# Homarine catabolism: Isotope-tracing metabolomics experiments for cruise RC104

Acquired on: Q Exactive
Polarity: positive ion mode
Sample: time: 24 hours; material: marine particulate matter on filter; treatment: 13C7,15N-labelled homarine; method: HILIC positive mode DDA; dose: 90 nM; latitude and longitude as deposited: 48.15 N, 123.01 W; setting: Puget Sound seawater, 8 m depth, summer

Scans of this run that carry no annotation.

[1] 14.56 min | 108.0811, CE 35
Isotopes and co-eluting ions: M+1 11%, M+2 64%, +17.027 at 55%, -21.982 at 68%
108.081 100; 75.987 2; 62.887 2

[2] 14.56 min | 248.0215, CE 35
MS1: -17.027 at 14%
217.050 100; 133.028 79; 79.105 16; 107.076 13; 57.918 13

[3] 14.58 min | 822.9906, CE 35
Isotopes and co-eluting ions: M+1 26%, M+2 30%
133.028 100; 248.022 99; 363.016 59; 230.995 32; 478.010 11;
345.989 8; 593.003 7

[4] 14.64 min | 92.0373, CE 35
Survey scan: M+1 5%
52.019 100; 65.027 19; 60.104 11; 71.865 10; 61.442 9

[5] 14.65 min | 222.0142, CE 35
107.050 100; 119.049 87; 178.123 71; 217.749 66; 192.949 53;
71.012 51; 99.997 47; 142.980 46

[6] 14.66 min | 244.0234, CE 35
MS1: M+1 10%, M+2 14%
197.992 100; 179.981 41; 100.025 35; 118.035 28; 221.008 21;
202.997 19; 218.969 7; 218.957 4

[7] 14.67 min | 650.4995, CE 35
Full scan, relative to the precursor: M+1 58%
133.028 100; 248.022 72; 363.015 30; 230.995 21; 478.009 17;
593.004 7; 345.988 5; 271.124 5; 224.765 4; 186.119 4

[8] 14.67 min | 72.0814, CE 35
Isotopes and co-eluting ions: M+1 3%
72.081 100; 55.055 16; 57.058 5

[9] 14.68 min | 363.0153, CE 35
133.028 100; 218.957 12; 204.169 4

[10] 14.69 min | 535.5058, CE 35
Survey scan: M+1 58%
213.854 100; 213.867 97; 133.028 74; 248.022 50; 363.014 22;
301.972 20; 75.069 12; 357.142 12; 362.001 12; 63.913 11;
161.891 11; 454.199 11; 77.093 11

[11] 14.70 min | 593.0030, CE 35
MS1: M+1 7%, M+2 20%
248.022 100; 133.028 99; 230.995 33; 363.016 4

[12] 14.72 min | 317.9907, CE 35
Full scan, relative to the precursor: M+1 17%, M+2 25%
283.793 100; 133.043 96; 248.042 89; 295.096 88; 270.278 85;
238.982 85; 105.070 79; 53.052 72; 249.832 71

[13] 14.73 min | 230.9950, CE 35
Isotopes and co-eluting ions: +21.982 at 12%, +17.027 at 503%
158.027 100; 214.090 94; 141.000 70; 206.773 51; 51.911 50;
80.039 50; 79.879 49; 66.058 48; 177.108 46; 69.955 46

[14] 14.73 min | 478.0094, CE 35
133.028 100; 248.022 37; 230.995 19; 217.751 15; 379.783 5

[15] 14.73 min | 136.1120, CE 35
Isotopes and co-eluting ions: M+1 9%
136.112 100; 121.089 2

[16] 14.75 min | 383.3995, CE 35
231.758 100; 63.941 99; 285.264 98; 279.919 94; 270.315 90;
320.726 89; 69.034 83

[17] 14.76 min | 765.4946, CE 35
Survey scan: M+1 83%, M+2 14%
133.028 100; 248.022 88; 230.995 27; 363.016 21; 593.003 18;
478.010 15; 460.984 5; 708.000 4

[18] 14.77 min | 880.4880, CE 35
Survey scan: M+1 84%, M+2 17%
248.022 100; 133.028 93; 230.995 31; 363.015 28; 593.005 22;
707.997 21; 218.221 17; 478.009 11; 301.996 5

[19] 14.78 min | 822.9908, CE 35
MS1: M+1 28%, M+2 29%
248.022 100; 133.028 92; 363.015 58; 230.995 29; 345.989 11;
478.010 10; 593.004 5

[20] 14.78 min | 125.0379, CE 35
102.022 100; 120.033 62; 97.077 26; 118.035 17; 100.025 16;
120.015 14; 125.038 11; 100.130 9; 115.930 9

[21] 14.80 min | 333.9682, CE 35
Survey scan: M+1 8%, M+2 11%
219.054 100; 306.068 92; 288.058 92; 269.926 63; 287.937 29;
287.293 25; 219.062 25; 204.099 25; 54.901 24; 175.938 23;
103.956 23; 182.011 21; 308.151 21; 166.115 21; 72.015 21;
151.014 20; 225.988 20

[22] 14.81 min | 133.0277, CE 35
87.049 100; 53.340 98; 110.500 95; 113.661 93; 75.905 90;
58.680 88; 102.711 88; 109.558 87; 55.288 85; 61.221 85;
65.616 83; 71.566 83; 50.634 83; 54.498 81

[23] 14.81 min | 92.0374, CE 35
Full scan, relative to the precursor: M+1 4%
52.019 100; 65.027 27; 66.979 10; 86.887 10; 76.103 10;
52.971 9

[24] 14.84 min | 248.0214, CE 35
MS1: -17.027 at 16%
133.028 100; 158.829 37; 79.075 23; 79.095 23

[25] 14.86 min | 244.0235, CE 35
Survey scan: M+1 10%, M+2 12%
197.992 100; 179.981 42; 100.025 33; 118.035 30; 221.008 22;
202.997 19; 244.024 5

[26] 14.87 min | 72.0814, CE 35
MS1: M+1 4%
72.082 100; 55.055 18; 57.058 7

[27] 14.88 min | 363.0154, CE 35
133.028 100; 347.830 5; 127.071 5; 78.910 5; 357.980 5;
256.291 4; 127.992 4; 287.024 4; 136.918 4

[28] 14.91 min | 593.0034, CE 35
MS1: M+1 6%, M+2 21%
248.022 100; 133.028 87; 230.995 27; 363.016 8

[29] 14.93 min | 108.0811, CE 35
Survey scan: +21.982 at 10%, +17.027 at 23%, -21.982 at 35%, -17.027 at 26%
108.081 100; 56.032 2

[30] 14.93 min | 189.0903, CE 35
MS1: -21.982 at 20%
106.905 100; 63.978 90; 133.101 89; 56.954 84; 72.951 78;
73.089 77; 53.027 72

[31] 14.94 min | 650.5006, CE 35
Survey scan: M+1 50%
133.028 100; 248.022 71; 363.016 31; 230.995 20; 478.010 18;
551.952 10; 550.793 8; 509.382 8; 648.786 8; 147.901 8;
182.044 8; 433.816 8; 518.277 8; 170.826 8; 381.311 8;
415.868 7; 276.753 7; 297.038 7; 423.698 7; 130.998 7;
99.979 6; 61.945 6; 159.072 6; 78.881 6

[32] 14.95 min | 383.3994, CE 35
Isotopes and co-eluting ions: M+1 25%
216.055 100; 193.134 20; 379.914 14; 301.975 13; 356.919 12;
175.880 12; 331.358 11; 84.969 9

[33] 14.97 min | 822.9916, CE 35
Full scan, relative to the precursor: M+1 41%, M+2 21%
248.022 100; 133.028 86; 363.016 54; 230.995 27; 345.989 10;
593.002 10; 478.010 9

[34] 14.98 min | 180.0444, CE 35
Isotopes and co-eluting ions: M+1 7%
134.013 100; 56.966 66; 116.002 59; 152.023 28; 97.992 21;
100.025 11; 157.029 10; 118.035 6; 174.939 6; 162.092 5;
111.093 5; 120.081 5; 152.107 4; 86.055 4

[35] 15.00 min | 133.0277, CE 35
72.507 100; 72.082 93; 66.599 84; 67.763 83; 50.802 81;
130.657 80; 63.969 74; 85.983 72; 71.428 70; 72.471 70;
82.595 67; 52.861 66

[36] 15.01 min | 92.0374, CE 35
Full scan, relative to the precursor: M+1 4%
52.019 100; 65.027 20; 75.914 9; 63.955 9

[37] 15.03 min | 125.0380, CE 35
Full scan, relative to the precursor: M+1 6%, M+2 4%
102.022 100; 120.033 75; 100.025 26; 97.076 25; 120.014 16;
84.012 9; 118.035 8; 110.871 8; 59.932 7; 122.009 7;
75.065 6

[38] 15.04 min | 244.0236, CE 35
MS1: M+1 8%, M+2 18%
197.992 100; 179.981 38; 100.025 36; 118.035 35; 221.007 24;
202.997 19; 226.180 6; 244.024 4; 227.859 4

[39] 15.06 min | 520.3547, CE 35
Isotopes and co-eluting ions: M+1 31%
363.172 100; 296.863 86; 251.047 74; 394.830 55; 226.997 54;
520.355 52; 419.236 46; 475.298 44; 203.813 42; 307.109 39;
82.981 37; 216.922 37; 182.157 36; 145.813 36; 473.798 36;
278.826 35; 51.897 35; 137.029 35; 111.917 34; 341.949 34;
363.201 33; 130.851 30

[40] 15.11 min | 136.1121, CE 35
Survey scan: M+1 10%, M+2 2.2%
136.112 100; 121.089 2
